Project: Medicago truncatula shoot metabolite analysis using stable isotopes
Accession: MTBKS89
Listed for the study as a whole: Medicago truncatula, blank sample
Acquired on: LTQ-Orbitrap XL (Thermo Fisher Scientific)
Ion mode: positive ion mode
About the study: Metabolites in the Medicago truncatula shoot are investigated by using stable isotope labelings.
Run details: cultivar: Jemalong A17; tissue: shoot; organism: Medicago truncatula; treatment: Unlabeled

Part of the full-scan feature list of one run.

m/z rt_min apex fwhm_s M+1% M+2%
195.088 9.49 5.9e5 94 - -
230.990 9.49 1.4e5 19 - -
210.061 9.52 6.9e5 23 7 2
312.129 9.52 6.1e5 21 12 2
215.016 9.52 4.8e5 23 7 -
340.161 9.52 2.2e5 21 16 -
314.145 9.52 1.8e5 24 11 -
256.139 9.56 8.0e5 19 10 1
193.035 9.56 1.6e5 23 - -
284.171 9.59 6.9e5 23 14 1
239.113 9.59 5.9e5 21 10 -
261.095 9.59 4.3e5 21 9 -
256.130 9.63 2.2e5 19 13 -
227.064 9.70 2.2e5 6 - -
227.064 9.86 5.7e5 12 8 -
243.038 9.90 1.2e5 20 - -
289.035 9.93 1.3e5 22 10 -
130.098 10.03 3.8e5 14 6 -
150.078 10.09 3.6e5 6 14 -
146.093 10.09 1.4e5 6 - -
189.124 10.16 2.9e5 16 - -
130.965 10.16 1.3e5 60 - -
256.155 10.16 1.2e5 69 - -
150.058 10.19 1.7e5 7 - -
284.098 10.19 1.2e5 7 - -
136.062 10.22 3.7e5 7 - -
302.135 10.22 3.4e5 7 - -
303.203 10.22 3.3e5 7 15 -
286.150 10.25 8.4e5 7 13 -
217.130 10.25 6.4e5 7 - -
269.123 10.25 6.0e5 7 11 -
356.119 10.25 5.6e5 7 - -
330.140 10.25 5.5e5 7 - -
291.105 10.25 4.2e5 7 11 -
314.181 10.25 3.1e5 5 - -
624.235 10.25 2.8e5 7 - -
335.095 10.25 2.3e5 7 - -
291.130 10.25 2.2e5 7 - -
316.161 10.25 2.1e5 8 8 -
403.135 10.25 1.9e5 7 - -
